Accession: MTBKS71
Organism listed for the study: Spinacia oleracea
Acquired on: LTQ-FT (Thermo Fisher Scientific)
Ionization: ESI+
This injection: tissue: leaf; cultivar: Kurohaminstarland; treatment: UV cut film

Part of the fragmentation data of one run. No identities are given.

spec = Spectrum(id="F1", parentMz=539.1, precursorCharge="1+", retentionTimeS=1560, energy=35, peaks={361.2: 529, 362.1: 1000, 363.1: 401})

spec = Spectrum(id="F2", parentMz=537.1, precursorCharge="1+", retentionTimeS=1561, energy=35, peaks={361.1: 1000})

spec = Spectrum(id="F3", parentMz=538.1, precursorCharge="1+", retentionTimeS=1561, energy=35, peaks={361.1: 913, 362.1: 1000})

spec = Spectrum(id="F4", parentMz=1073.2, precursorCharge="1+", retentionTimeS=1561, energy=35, peaks={764.3: 1000, 804.9: 314, 878.4: 395})

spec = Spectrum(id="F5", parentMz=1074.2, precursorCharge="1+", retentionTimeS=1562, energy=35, peaks={460.0: 208, 485.3: 83, 611.3: 100, 730.9: 261, 878.9: 118, 896.5: 1000, 935.4: 250, 1055.3: 250, 1058.8: 101})

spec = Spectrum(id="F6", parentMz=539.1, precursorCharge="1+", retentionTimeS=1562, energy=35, peaks={361.2: 522, 362.1: 1000, 363.1: 591})

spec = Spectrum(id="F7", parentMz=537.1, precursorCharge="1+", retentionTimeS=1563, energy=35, peaks={361.1: 1000})

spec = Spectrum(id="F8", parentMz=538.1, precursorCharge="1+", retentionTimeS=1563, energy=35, peaks={361.2: 810, 362.1: 1000})

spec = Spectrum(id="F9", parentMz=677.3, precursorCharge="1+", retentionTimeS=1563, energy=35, peaks={305.4: 128, 335.2: 179, 352.2: 190, 450.3: 176, 453.0: 298, 484.7: 344, 501.0: 257, 507.9: 137, 519.9: 232, 554.0: 691, 573.2: 191, 587.0: 226, 613.6: 169, 621.2: 191, 627.3: 534, 633.6: 310, 635.8: 130, 641.3: 173, 645.3: 978, 647.3: 392, 659.1: 1000, 660.8: 339})

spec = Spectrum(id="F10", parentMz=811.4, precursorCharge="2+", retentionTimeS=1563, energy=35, peaks={666.1: 196, 667.0: 40, 680.1: 691, 680.9: 184, 722.3: 84, 723.0: 141, 727.7: 62, 736.6: 1000, 737.4: 231, 788.1: 179, 789.0: 57, 793.1: 76, 793.8: 61, 994.4: 39, 995.5: 36, 1065.4: 73, 1066.3: 71, 1164.4: 195, 1165.5: 179, 1166.5: 54, 1221.4: 94, 1222.5: 101})

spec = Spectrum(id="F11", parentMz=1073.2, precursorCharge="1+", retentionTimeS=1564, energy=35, peaks={676.0: 976, 718.1: 1000, 897.6: 287})

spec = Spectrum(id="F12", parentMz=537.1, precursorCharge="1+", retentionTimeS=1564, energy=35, peaks={361.1: 1000})

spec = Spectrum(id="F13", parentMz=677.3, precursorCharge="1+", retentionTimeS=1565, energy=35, peaks={304.9: 63, 317.3: 111, 333.5: 77, 373.3: 71, 394.2: 67, 462.9: 103, 484.9: 158, 505.8: 115, 519.9: 221, 522.3: 210, 545.6: 135, 556.9: 180, 609.6: 211, 615.3: 308, 617.4: 146, 630.9: 108, 641.3: 69, 645.6: 445, 647.1: 80, 650.3: 80, 659.3: 1000, 661.8: 170})

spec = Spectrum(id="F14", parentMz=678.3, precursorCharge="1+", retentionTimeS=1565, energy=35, peaks={350.7: 200, 466.6: 448, 472.3: 229, 484.1: 610, 502.0: 226, 520.1: 433, 549.3: 537, 554.9: 172, 558.5: 624, 561.4: 593, 587.8: 358, 589.6: 434, 593.8: 288, 600.3: 182, 615.4: 196, 633.2: 181, 641.3: 448, 645.0: 166, 646.2: 1000, 647.5: 342, 659.1: 568, 660.2: 706})

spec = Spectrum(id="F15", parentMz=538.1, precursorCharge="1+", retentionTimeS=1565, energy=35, peaks={361.2: 1000, 362.1: 954})

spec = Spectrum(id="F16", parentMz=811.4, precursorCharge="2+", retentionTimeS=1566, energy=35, peaks={666.1: 234, 667.0: 36, 679.7: 317, 680.4: 466, 681.4: 31, 722.6: 176, 723.5: 36, 727.6: 48, 736.6: 1000, 737.4: 168, 788.0: 171, 792.6: 38, 793.6: 65, 994.4: 47, 1065.4: 83, 1066.3: 54, 1164.5: 197, 1165.4: 134, 1166.4: 47, 1221.4: 93, 1222.5: 78})

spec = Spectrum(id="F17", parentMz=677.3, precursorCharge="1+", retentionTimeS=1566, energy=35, peaks={243.2: 234, 327.2: 206, 361.2: 55, 362.1: 162, 452.8: 134, 471.1: 111, 501.2: 286, 519.9: 107, 522.3: 169, 548.3: 396, 562.3: 118, 591.3: 75, 599.5: 97, 606.6: 111, 615.2: 427, 622.3: 133, 627.1: 594, 641.2: 302, 645.2: 1000, 650.5: 75, 658.6: 764, 659.4: 580})

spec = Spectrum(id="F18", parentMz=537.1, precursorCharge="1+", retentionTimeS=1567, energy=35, peaks={361.1: 1000})

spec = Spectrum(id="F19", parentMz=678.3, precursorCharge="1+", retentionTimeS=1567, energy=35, peaks={402.5: 142, 406.1: 93, 430.4: 142, 472.3: 191, 502.0: 518, 505.2: 86, 542.9: 121, 573.8: 592, 584.5: 156, 603.8: 228, 610.2: 170, 615.7: 93, 628.4: 170, 637.2: 132, 642.7: 150, 646.2: 527, 650.4: 480, 652.8: 170, 654.4: 359, 659.2: 325, 660.2: 1000, 665.6: 899})

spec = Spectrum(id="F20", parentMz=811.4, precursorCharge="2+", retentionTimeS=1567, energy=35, peaks={666.0: 209, 667.0: 31, 680.1: 655, 681.0: 86, 722.3: 85, 723.0: 111, 727.6: 56, 736.6: 1000, 737.4: 159, 780.2: 36, 787.8: 62, 788.6: 113, 793.1: 67, 793.8: 42, 994.3: 39, 1065.4: 73, 1066.4: 67, 1164.4: 176, 1165.5: 115, 1166.5: 34, 1221.5: 109, 1222.4: 83})

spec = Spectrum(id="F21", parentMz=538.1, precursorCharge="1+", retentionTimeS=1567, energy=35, peaks={361.1: 884, 362.1: 1000})

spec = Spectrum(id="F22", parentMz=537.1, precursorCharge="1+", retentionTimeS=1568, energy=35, peaks={361.1: 1000})

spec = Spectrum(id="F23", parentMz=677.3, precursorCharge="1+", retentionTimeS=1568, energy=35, peaks={300.1: 119, 317.3: 135, 328.3: 187, 335.0: 254, 357.1: 146, 390.5: 123, 445.2: 92, 488.2: 82, 504.2: 108, 506.5: 110, 520.5: 342, 522.3: 208, 548.2: 112, 554.4: 82, 557.3: 176, 573.0: 159, 579.8: 147, 627.2: 699, 641.8: 95, 645.2: 286, 649.1: 81, 659.1: 1000})

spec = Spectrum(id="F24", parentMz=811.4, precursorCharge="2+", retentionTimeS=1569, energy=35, peaks={308.1: 34, 666.0: 231, 666.9: 39, 680.0: 684, 681.0: 102, 722.6: 192, 727.6: 62, 736.5: 1000, 737.5: 187, 788.0: 160, 788.9: 37, 793.1: 72, 793.9: 54, 994.3: 45, 995.4: 42, 1065.4: 108, 1066.4: 49, 1164.5: 196, 1165.5: 146, 1166.5: 44, 1221.5: 114, 1222.5: 63})

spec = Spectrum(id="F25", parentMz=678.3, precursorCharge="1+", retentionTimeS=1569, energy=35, peaks={194.9: 82, 396.7: 69, 399.5: 103, 489.1: 196, 498.1: 75, 501.3: 99, 502.2: 174, 508.1: 132, 508.8: 167, 515.7: 129, 544.9: 112, 549.6: 157, 553.3: 229, 590.2: 113, 603.5: 119, 620.6: 135, 628.5: 165, 634.2: 78, 654.7: 219, 656.6: 59, 658.9: 400, 660.2: 1000})

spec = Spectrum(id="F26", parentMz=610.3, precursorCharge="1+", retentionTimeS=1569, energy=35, peaks={174.2: 39, 195.1: 187, 236.1: 90, 365.2: 135, 366.3: 49, 368.2: 121, 397.2: 1000, 398.2: 227, 434.3: 44, 436.2: 135, 437.2: 34, 448.2: 994, 449.1: 225, 577.2: 223, 578.2: 94, 592.2: 33})

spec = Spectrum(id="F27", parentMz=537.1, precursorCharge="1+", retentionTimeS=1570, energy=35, peaks={361.1: 1000})

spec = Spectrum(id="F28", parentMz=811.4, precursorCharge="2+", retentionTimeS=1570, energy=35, peaks={308.3: 47, 665.7: 122, 666.4: 164, 680.1: 708, 681.0: 123, 722.6: 139, 723.4: 60, 727.7: 68, 736.6: 1000, 737.5: 165, 788.1: 151, 788.9: 58, 793.0: 57, 793.9: 81, 994.4: 42, 1065.3: 82, 1066.4: 68, 1164.5: 180, 1165.5: 173, 1166.5: 57, 1221.5: 74, 1222.5: 93})

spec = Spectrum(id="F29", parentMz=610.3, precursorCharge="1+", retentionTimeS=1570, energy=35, peaks={174.2: 43, 195.2: 182, 236.2: 89, 365.3: 150, 366.2: 48, 368.2: 114, 397.2: 939, 398.2: 212, 436.1: 136, 448.2: 1000, 449.2: 201, 577.2: 207, 578.3: 87, 592.2: 32})

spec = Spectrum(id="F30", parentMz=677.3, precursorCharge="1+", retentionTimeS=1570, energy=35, peaks={243.0: 93, 313.0: 144, 390.2: 124, 398.8: 113, 415.2: 124, 429.7: 328, 436.0: 89, 462.4: 135, 490.7: 123, 491.5: 214, 492.3: 265, 501.0: 110, 520.1: 232, 537.5: 174, 545.1: 109, 554.1: 92, 627.0: 374, 636.2: 246, 641.3: 375, 644.6: 456, 645.3: 696, 659.1: 1000})

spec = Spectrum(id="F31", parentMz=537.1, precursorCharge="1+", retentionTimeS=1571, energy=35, peaks={361.1: 1000})

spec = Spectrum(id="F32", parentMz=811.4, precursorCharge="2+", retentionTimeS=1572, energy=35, peaks={308.2: 32, 665.8: 130, 666.5: 126, 679.7: 356, 680.4: 427, 722.4: 109, 723.0: 115, 728.0: 60, 736.6: 1000, 737.4: 127, 787.8: 89, 788.5: 122, 793.1: 76, 994.3: 51, 1065.4: 103, 1066.5: 46, 1164.5: 203, 1165.5: 153, 1166.4: 35, 1221.4: 98, 1222.5: 79})

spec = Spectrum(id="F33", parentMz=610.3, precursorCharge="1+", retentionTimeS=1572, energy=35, peaks={195.1: 188, 224.3: 32, 236.2: 87, 365.2: 140, 366.2: 52, 368.2: 112, 397.2: 952, 398.2: 240, 436.1: 122, 448.2: 1000, 449.2: 218, 577.2: 215, 578.3: 103})

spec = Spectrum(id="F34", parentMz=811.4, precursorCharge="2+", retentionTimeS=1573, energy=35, peaks={308.2: 37, 666.0: 224, 667.0: 44, 680.0: 669, 681.0: 123, 722.3: 111, 723.0: 126, 727.6: 60, 736.5: 1000, 737.5: 216, 788.1: 149, 789.0: 36, 793.1: 68, 794.0: 43, 994.3: 61, 1065.4: 100, 1066.4: 57, 1164.4: 203, 1165.5: 162, 1166.5: 49, 1221.5: 120, 1222.5: 78})

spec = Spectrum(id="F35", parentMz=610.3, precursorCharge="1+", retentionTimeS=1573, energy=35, peaks={195.1: 173, 236.1: 87, 365.3: 130, 366.2: 46, 368.2: 118, 397.2: 928, 398.3: 210, 436.1: 140, 448.2: 1000, 449.2: 204, 577.2: 229, 578.2: 88, 591.3: 31})

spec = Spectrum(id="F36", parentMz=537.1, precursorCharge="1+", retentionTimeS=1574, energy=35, peaks={361.1: 1000})

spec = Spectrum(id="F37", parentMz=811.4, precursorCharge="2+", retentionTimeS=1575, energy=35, peaks={666.0: 198, 666.9: 32, 680.0: 621, 680.9: 115, 722.6: 178, 723.5: 35, 727.7: 65, 728.5: 33, 736.5: 1000, 737.4: 175, 788.0: 157, 788.8: 39, 792.7: 42, 793.7: 90, 994.3: 36, 1065.4: 76, 1066.4: 62, 1164.4: 209, 1165.5: 114, 1166.4: 43, 1221.5: 116, 1222.5: 80})

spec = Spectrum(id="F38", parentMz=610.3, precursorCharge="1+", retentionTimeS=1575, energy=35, peaks={174.2: 31, 195.1: 182, 224.2: 31, 236.2: 95, 365.2: 140, 366.3: 58, 368.2: 98, 397.2: 948, 398.2: 253, 434.2: 37, 436.1: 141, 448.2: 1000, 449.1: 212, 577.3: 216, 578.3: 84, 592.2: 33})

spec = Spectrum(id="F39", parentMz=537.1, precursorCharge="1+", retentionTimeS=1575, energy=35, peaks={361.1: 1000})

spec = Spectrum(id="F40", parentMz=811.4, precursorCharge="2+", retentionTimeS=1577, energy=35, peaks={308.1: 32, 665.8: 120, 666.6: 166, 679.7: 363, 680.4: 358, 722.5: 153, 723.5: 38, 728.0: 60, 736.5: 1000, 737.5: 140, 788.1: 154, 789.0: 30, 793.2: 65, 793.9: 52, 994.3: 47, 1065.4: 94, 1066.4: 55, 1164.4: 216, 1165.4: 143, 1166.5: 39, 1221.5: 95, 1222.5: 82})

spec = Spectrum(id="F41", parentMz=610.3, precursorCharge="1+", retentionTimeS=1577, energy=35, peaks={195.2: 174, 236.2: 76, 365.2: 135, 366.2: 52, 368.1: 121, 397.2: 976, 398.3: 259, 436.1: 107, 448.2: 1000, 449.3: 245, 577.2: 220, 578.3: 101})

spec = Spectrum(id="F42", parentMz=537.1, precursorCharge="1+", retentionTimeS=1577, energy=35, peaks={361.1: 1000})

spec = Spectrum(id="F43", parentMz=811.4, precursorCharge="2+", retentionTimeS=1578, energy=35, peaks={308.2: 44, 666.0: 200, 667.0: 42, 680.1: 731, 681.0: 111, 722.3: 97, 723.1: 126, 727.7: 61, 736.6: 1000, 737.4: 166, 788.1: 147, 788.9: 43, 793.0: 76, 793.7: 48, 994.4: 55, 1065.4: 81, 1066.4: 63, 1164.4: 167, 1165.4: 134, 1166.3: 49, 1221.5: 100, 1222.5: 81})

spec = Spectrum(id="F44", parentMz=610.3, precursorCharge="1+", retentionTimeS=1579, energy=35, peaks={195.1: 163, 224.1: 32, 236.1: 90, 365.2: 126, 366.2: 45, 368.1: 114, 397.2: 1000, 398.2: 233, 434.2: 35, 436.1: 122, 448.2: 943, 449.3: 235, 577.2: 227, 578.2: 82})

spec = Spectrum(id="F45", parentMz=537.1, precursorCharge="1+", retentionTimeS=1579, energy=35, peaks={361.1: 1000})

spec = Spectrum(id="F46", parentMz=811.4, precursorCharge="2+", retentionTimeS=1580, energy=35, peaks={308.2: 60, 666.1: 319, 680.0: 1000, 680.9: 202, 722.6: 298, 723.5: 73, 728.0: 79, 736.2: 772, 736.9: 909, 737.9: 71, 787.7: 124, 788.5: 159, 793.1: 78, 794.0: 82, 994.4: 63, 1065.3: 126, 1066.3: 93, 1164.4: 298, 1165.5: 229, 1166.5: 74, 1221.5: 136, 1222.4: 132})

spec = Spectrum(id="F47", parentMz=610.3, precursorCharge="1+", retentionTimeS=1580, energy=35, peaks={174.2: 35, 195.2: 175, 224.2: 30, 236.2: 104, 365.2: 119, 366.2: 63, 368.2: 106, 397.2: 980, 398.2: 244, 434.2: 33, 436.1: 131, 437.3: 35, 448.1: 1000, 449.2: 205, 577.2: 248, 578.3: 90, 592.2: 32})

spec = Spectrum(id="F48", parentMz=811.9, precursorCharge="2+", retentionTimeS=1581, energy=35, peaks={665.8: 66, 666.5: 320, 667.4: 47, 680.2: 733, 681.0: 535, 723.1: 299, 728.1: 131, 736.8: 1000, 737.4: 757, 788.6: 245, 789.4: 58, 793.7: 130, 995.5: 57, 1065.3: 52, 1066.4: 144, 1067.4: 62, 1164.6: 125, 1165.5: 283, 1166.5: 131, 1221.5: 58, 1222.6: 143, 1223.5: 101})

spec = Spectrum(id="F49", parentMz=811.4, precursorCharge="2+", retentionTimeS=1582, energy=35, peaks={666.0: 329, 667.0: 67, 680.1: 1000, 681.0: 183, 722.6: 258, 723.4: 75, 728.1: 110, 736.2: 766, 736.9: 743, 737.5: 260, 787.8: 111, 788.6: 194, 793.2: 80, 794.0: 62, 994.3: 60, 1065.4: 122, 1066.4: 78, 1164.5: 316, 1165.5: 206, 1166.5: 61, 1221.5: 141, 1222.5: 114})

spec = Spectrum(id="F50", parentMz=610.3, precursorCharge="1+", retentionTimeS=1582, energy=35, peaks={174.1: 33, 195.1: 182, 224.2: 31, 236.3: 88, 365.3: 135, 366.3: 42, 368.2: 108, 397.3: 949, 398.3: 203, 436.1: 116, 448.2: 1000, 449.3: 178, 577.2: 228, 578.2: 76, 592.2: 34})

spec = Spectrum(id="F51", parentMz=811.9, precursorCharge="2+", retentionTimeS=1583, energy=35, peaks={666.1: 131, 666.9: 228, 680.1: 375, 681.0: 680, 723.3: 272, 728.6: 70, 736.6: 412, 737.4: 1000, 788.4: 60, 789.1: 208, 794.0: 124, 995.4: 55, 1065.4: 42, 1066.5: 78, 1067.4: 90, 1164.5: 98, 1165.5: 159, 1166.5: 185, 1167.5: 43, 1221.4: 50, 1222.5: 103, 1223.5: 111})

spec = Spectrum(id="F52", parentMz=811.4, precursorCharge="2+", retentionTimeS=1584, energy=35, peaks={308.2: 34, 666.2: 229, 667.0: 40, 680.1: 686, 680.9: 145, 722.3: 47, 722.9: 126, 728.0: 67, 736.6: 1000, 737.4: 238, 788.2: 165, 793.1: 96, 793.9: 60, 994.5: 47, 1065.5: 86, 1066.4: 57, 1164.5: 171, 1165.5: 202, 1166.5: 49, 1221.5: 93, 1222.5: 115, 1223.6: 36})

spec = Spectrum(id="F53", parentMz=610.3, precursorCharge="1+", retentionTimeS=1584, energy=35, peaks={195.2: 177, 236.3: 87, 365.2: 132, 366.3: 50, 368.2: 98, 397.2: 902, 398.2: 265, 434.2: 31, 436.2: 106, 448.1: 1000, 449.2: 216, 577.3: 197, 578.3: 85, 592.3: 34})

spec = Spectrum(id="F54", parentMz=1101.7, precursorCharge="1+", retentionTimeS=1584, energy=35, peaks={339.2: 52, 357.3: 39, 485.3: 139, 486.3: 94, 504.2: 63, 514.4: 35, 536.2: 49, 607.2: 87, 647.2: 256, 665.2: 1000, 745.2: 34, 891.4: 57, 892.3: 37, 1043.3: 160, 1083.5: 214})

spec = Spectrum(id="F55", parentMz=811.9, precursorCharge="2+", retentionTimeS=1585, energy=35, peaks={666.1: 240, 667.0: 157, 680.2: 614, 680.8: 437, 681.4: 89, 723.0: 349, 728.2: 110, 736.7: 1000, 737.5: 711, 788.3: 124, 789.0: 125, 793.7: 134, 995.4: 62, 1065.4: 53, 1066.4: 109, 1067.5: 56, 1164.5: 123, 1165.5: 257, 1166.5: 145, 1221.7: 69, 1222.6: 149, 1223.5: 69})

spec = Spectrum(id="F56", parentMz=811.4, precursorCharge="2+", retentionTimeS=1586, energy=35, peaks={665.8: 73, 666.4: 183, 679.6: 30, 680.2: 756, 722.7: 208, 727.6: 47, 736.6: 1000, 737.4: 222, 788.2: 137, 789.0: 57, 793.5: 75, 995.4: 35, 1065.4: 66, 1066.4: 85, 1164.5: 132, 1165.5: 172, 1166.6: 74, 1221.5: 64, 1222.5: 89, 1223.6: 33})

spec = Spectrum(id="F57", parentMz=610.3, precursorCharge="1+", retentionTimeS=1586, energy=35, peaks={195.1: 213, 236.2: 91, 365.2: 140, 366.3: 62, 368.3: 113, 397.2: 1000, 398.2: 242, 436.1: 127, 448.2: 988, 449.2: 199, 577.2: 222, 578.2: 83})

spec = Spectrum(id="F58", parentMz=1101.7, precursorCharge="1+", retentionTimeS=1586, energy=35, peaks={339.2: 69, 391.2: 49, 485.2: 185, 486.3: 98, 504.2: 32, 514.3: 53, 598.3: 37, 607.3: 109, 619.3: 31, 647.2: 241, 665.2: 1000, 712.3: 41, 745.5: 40, 891.3: 49, 892.1: 47, 970.5: 84, 988.3: 32, 1043.4: 251, 1083.5: 199})

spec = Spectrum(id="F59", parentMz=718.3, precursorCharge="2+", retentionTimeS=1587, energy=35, peaks={313.2: 216, 388.2: 131, 467.1: 123, 513.2: 383, 533.3: 188, 542.1: 216, 564.1: 1000, 570.3: 155, 571.2: 103, 579.2: 449, 586.2: 380, 629.3: 157, 637.2: 200, 638.2: 156, 652.2: 813, 695.2: 113, 700.2: 123, 801.1: 235, 849.2: 553, 995.2: 426, 1127.2: 405, 1303.3: 716})

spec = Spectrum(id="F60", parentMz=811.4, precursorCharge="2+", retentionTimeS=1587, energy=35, peaks={666.1: 229, 667.0: 38, 680.0: 655, 680.9: 88, 722.7: 148, 723.5: 34, 727.3: 30, 728.1: 70, 736.5: 1000, 737.5: 181, 788.2: 160, 793.6: 72, 994.4: 54, 995.3: 33, 1065.4: 90, 1066.4: 59, 1164.5: 190, 1165.5: 156, 1166.6: 52, 1221.4: 95, 1222.4: 89})
